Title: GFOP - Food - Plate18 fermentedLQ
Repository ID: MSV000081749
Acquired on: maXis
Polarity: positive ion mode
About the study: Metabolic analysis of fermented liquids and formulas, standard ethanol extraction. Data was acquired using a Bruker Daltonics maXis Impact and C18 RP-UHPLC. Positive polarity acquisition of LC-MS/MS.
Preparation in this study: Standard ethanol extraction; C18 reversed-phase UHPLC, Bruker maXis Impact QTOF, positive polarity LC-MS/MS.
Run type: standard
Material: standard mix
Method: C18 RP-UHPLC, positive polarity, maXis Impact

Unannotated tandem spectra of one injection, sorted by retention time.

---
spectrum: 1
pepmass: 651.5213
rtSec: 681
mzs: [648.105, 648.440, 648.527, 648.780, 649.119, 649.460, 649.507, 649.546, 649.944, 651.518]
intensities: [11, 12, 6, 8, 3, 5, 11, 12, 3, 100]

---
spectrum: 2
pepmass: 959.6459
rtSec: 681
mzs: [87.044, 133.084, 157.118, 195.119, 200.124, 307.263, 308.267, 359.200, 417.244, 475.283, 533.334, 591.374, 649.405, 707.461, 708.456, 765.471, 823.539, 939.616, 955.593, 955.645, 955.706, 956.280, 956.611, 957.143, 957.624, 957.695, 959.639]
intensities: [3, 3, 3, 3, 4, 15, 4, 3, 4, 4, 4, 6, 4, 3, 3, 3, 3, 3, 3, 6, 4, 3, 4, 9, 6, 13, 100]

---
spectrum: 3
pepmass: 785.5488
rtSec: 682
mzs: [307.264, 308.267, 309.279, 321.237, 365.232, 402.340, 507.327, 645.463, 781.529, 782.018, 782.542, 783.037, 783.164, 783.539, 783.829, 784.030, 785.552]
intensities: [23, 7, 6, 11, 6, 6, 6, 5, 5, 21, 43, 22, 6, 39, 8, 8, 100]

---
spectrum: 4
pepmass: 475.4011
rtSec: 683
mzs: [121.016, 137.007, 139.023, 153.005, 154.005, 155.020, 156.019, 156.999, 171.014, 172.014, 173.015, 189.021, 223.117, 239.113, 391.307, 392.307, 473.341, 475.399]
intensities: [7, 15, 6, 26, 4, 36, 3, 4, 100, 17, 7, 4, 16, 12, 10, 4, 5, 9]

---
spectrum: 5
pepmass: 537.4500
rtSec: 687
mzs: [226.896, 280.871, 282.280, 283.282, 299.306, 318.793, 336.799, 343.823, 354.810, 363.786, 381.801, 382.406, 383.406, 408.788, 426.799, 444.807, 471.793, 489.809, 535.317, 535.462, 537.449]
intensities: [2, 2, 12, 5, 4, 2, 4, 2, 3, 2, 9, 9, 3, 2, 6, 3, 2, 2, 2, 3, 100]

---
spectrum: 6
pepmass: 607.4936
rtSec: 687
mzs: [263.165, 382.399, 604.536, 605.433, 605.509, 607.491]
intensities: [3, 5, 4, 6, 17, 100]

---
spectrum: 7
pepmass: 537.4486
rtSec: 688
mzs: [153.101, 282.280, 283.279, 299.308, 318.789, 336.803, 354.812, 381.798, 382.404, 383.412, 399.810, 408.782, 415.802, 426.801, 427.801, 444.807, 535.336, 535.459, 537.449]
intensities: [3, 19, 5, 5, 3, 8, 5, 11, 31, 5, 2, 5, 3, 6, 3, 6, 3, 4, 100]

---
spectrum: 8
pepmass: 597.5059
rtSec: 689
mzs: [267.086, 433.305, 594.455, 594.507, 595.353, 595.392, 595.429, 595.493, 597.506]
intensities: [3, 3, 3, 7, 3, 4, 6, 18, 100]

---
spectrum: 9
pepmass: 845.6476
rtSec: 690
mzs: [133.081, 263.237, 307.261, 308.267, 547.396, 548.395, 565.336, 566.334, 842.201, 842.562, 842.614, 842.880, 843.066, 843.202, 843.453, 843.561, 843.613, 843.645, 844.061, 845.648]
intensities: [2, 3, 10, 5, 9, 3, 3, 2, 2, 5, 5, 3, 3, 3, 3, 8, 8, 9, 5, 100]

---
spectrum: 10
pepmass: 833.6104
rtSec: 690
mzs: [307.261, 689.539, 690.541, 829.652, 830.554, 830.652, 831.554, 831.605, 831.648, 831.749, 832.024, 833.608]
intensities: [11, 10, 6, 10, 6, 22, 8, 11, 11, 4, 5, 100]

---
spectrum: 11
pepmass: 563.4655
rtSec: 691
mzs: [209.117, 237.117, 282.279, 560.524, 561.320, 561.398, 561.486, 563.466]
intensities: [4, 3, 8, 6, 7, 9, 5, 100]

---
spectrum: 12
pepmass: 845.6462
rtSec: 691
mzs: [133.086, 153.125, 263.238, 307.263, 308.268, 311.294, 323.255, 547.394, 548.402, 565.340, 841.581, 841.644, 842.074, 842.579, 842.650, 843.097, 843.206, 843.586, 843.640, 843.712, 844.065, 845.645]
intensities: [2, 2, 3, 17, 3, 2, 2, 15, 5, 4, 2, 2, 3, 3, 9, 2, 2, 8, 8, 3, 6, 100]

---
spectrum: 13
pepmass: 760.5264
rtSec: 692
mzs: [101.071, 133.085, 307.265, 382.407, 383.411, 477.292, 479.290, 479.336, 505.314, 591.492, 601.474, 756.994, 757.497, 757.583, 758.026, 758.508, 758.603, 758.803, 759.007, 760.527]
intensities: [5, 5, 28, 65, 18, 8, 6, 12, 6, 6, 7, 10, 9, 17, 6, 19, 13, 6, 23, 100]

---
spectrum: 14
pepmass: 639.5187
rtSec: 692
mzs: [283.262, 433.303, 636.532, 637.422, 637.538, 639.518]
intensities: [4, 4, 5, 5, 14, 100]

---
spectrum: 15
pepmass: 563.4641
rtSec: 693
mzs: [282.278, 310.310, 560.509, 561.315, 561.406, 561.495, 563.466]
intensities: [6, 5, 7, 5, 7, 10, 100]

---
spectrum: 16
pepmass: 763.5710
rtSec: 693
mzs: [101.070, 307.261, 382.401, 479.333, 480.343, 505.311, 507.333, 727.509, 760.010, 760.519, 761.027, 761.540, 761.586, 761.856, 762.019, 763.570]
intensities: [4, 9, 4, 11, 3, 3, 7, 4, 7, 48, 44, 36, 58, 4, 17, 100]

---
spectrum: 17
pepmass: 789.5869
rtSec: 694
mzs: [130.160, 307.263, 402.340, 507.329, 646.509, 785.635, 786.497, 786.617, 787.017, 787.450, 787.526, 787.570, 787.668, 788.035, 789.586]
intensities: [2, 9, 3, 5, 2, 3, 3, 10, 4, 2, 8, 7, 4, 5, 100]

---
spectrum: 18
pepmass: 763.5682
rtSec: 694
mzs: [137.133, 307.265, 308.269, 477.278, 479.331, 480.332, 505.311, 507.327, 727.512, 745.546, 760.016, 760.523, 761.025, 761.532, 761.586, 762.030, 763.572]
intensities: [2, 8, 3, 4, 8, 3, 3, 5, 5, 3, 7, 47, 36, 33, 52, 9, 100]

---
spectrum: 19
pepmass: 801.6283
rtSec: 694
mzs: [115.114, 307.263, 308.267, 323.256, 351.275, 503.367, 504.371, 521.305, 522.310, 798.019, 798.192, 798.509, 798.629, 798.681, 798.846, 799.196, 799.481, 799.547, 799.604, 800.052, 801.620]
intensities: [3, 28, 6, 4, 3, 14, 9, 12, 4, 3, 3, 4, 4, 3, 5, 3, 8, 9, 11, 6, 100]

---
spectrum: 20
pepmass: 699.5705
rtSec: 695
mzs: [311.292, 696.129, 696.493, 696.546, 697.428, 697.504, 697.557, 698.011, 699.575]
intensities: [8, 3, 3, 3, 3, 7, 9, 3, 100]

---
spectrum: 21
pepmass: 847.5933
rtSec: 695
mzs: [245.226, 259.077, 307.263, 308.264, 309.274, 323.263, 545.405, 565.337, 566.342, 843.510, 843.589, 843.668, 844.063, 844.513, 844.604, 845.064, 845.549, 845.644, 845.888, 846.043, 847.592]
intensities: [2, 5, 18, 9, 3, 2, 3, 11, 3, 2, 3, 3, 5, 2, 5, 5, 5, 17, 3, 3, 100]

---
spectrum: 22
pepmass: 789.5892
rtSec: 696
mzs: [130.160, 307.261, 507.326, 508.327, 645.501, 785.517, 785.619, 786.011, 786.167, 786.533, 786.618, 787.043, 787.438, 787.536, 787.618, 789.584]
intensities: [2, 6, 6, 2, 2, 2, 8, 3, 2, 3, 20, 4, 3, 5, 8, 100]

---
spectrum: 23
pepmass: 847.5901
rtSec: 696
mzs: [133.083, 239.148, 259.077, 263.244, 307.264, 308.267, 309.289, 311.300, 565.337, 566.331, 567.378, 777.585, 807.997, 843.633, 843.870, 844.049, 844.106, 844.606, 845.082, 845.140, 845.540, 845.570, 845.649, 846.063, 847.591]
intensities: [4, 2, 2, 2, 25, 4, 2, 3, 11, 4, 3, 3, 3, 3, 2, 4, 4, 5, 4, 2, 4, 4, 16, 4, 100]

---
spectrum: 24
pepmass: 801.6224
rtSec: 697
mzs: [133.087, 307.262, 308.268, 503.375, 504.373, 521.311, 522.312, 523.363, 798.012, 798.043, 798.522, 798.552, 798.626, 798.835, 799.195, 799.481, 799.597, 800.052, 801.621]
intensities: [5, 60, 11, 19, 12, 16, 7, 5, 7, 9, 7, 8, 16, 5, 6, 12, 14, 8, 100]

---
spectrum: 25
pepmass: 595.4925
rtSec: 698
mzs: [310.314, 327.338, 425.211, 592.503, 593.513, 595.491]
intensities: [6, 2, 2, 3, 18, 100]

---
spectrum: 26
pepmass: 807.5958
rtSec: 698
mzs: [307.266, 308.271, 309.284, 523.359, 524.368, 551.358, 552.363, 789.588, 803.547, 804.048, 804.555, 805.052, 805.446, 805.616, 806.061, 807.598]
intensities: [7, 2, 2, 8, 1, 6, 2, 3, 2, 4, 17, 14, 1, 54, 6, 100]

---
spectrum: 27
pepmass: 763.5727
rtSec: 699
mzs: [101.074, 245.228, 307.261, 479.329, 480.334, 507.331, 508.335, 745.558, 746.565, 760.012, 760.169, 760.336, 760.528, 761.025, 761.450, 761.541, 761.591, 762.014, 763.574]
intensities: [6, 3, 4, 10, 5, 11, 5, 4, 2, 13, 3, 2, 36, 22, 4, 39, 75, 6, 100]

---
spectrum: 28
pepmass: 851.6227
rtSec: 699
mzs: [133.086, 167.143, 307.261, 308.265, 309.272, 567.391, 595.383, 689.543, 847.591, 848.082, 848.585, 849.079, 849.265, 849.641, 849.845, 850.087, 851.625]
intensities: [2, 3, 6, 2, 2, 2, 4, 1, 6, 3, 15, 11, 2, 54, 2, 8, 100]

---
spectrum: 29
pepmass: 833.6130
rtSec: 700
mzs: [245.228, 263.227, 307.260, 308.265, 409.291, 551.356, 552.359, 689.527, 690.529, 829.656, 830.548, 830.656, 831.213, 831.549, 831.656, 832.041, 833.612]
intensities: [1, 1, 5, 2, 2, 8, 2, 1, 1, 2, 2, 7, 1, 4, 4, 2, 100]

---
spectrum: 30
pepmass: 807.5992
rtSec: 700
mzs: [115.111, 149.132, 264.273, 307.261, 309.277, 321.242, 523.366, 524.357, 551.359, 552.338, 789.587, 803.553, 803.597, 803.876, 804.042, 804.480, 804.551, 804.855, 805.049, 805.616, 805.843, 806.061, 807.599]
intensities: [1, 1, 1, 7, 2, 2, 7, 2, 6, 2, 2, 2, 3, 2, 2, 2, 20, 2, 13, 66, 2, 5, 100]
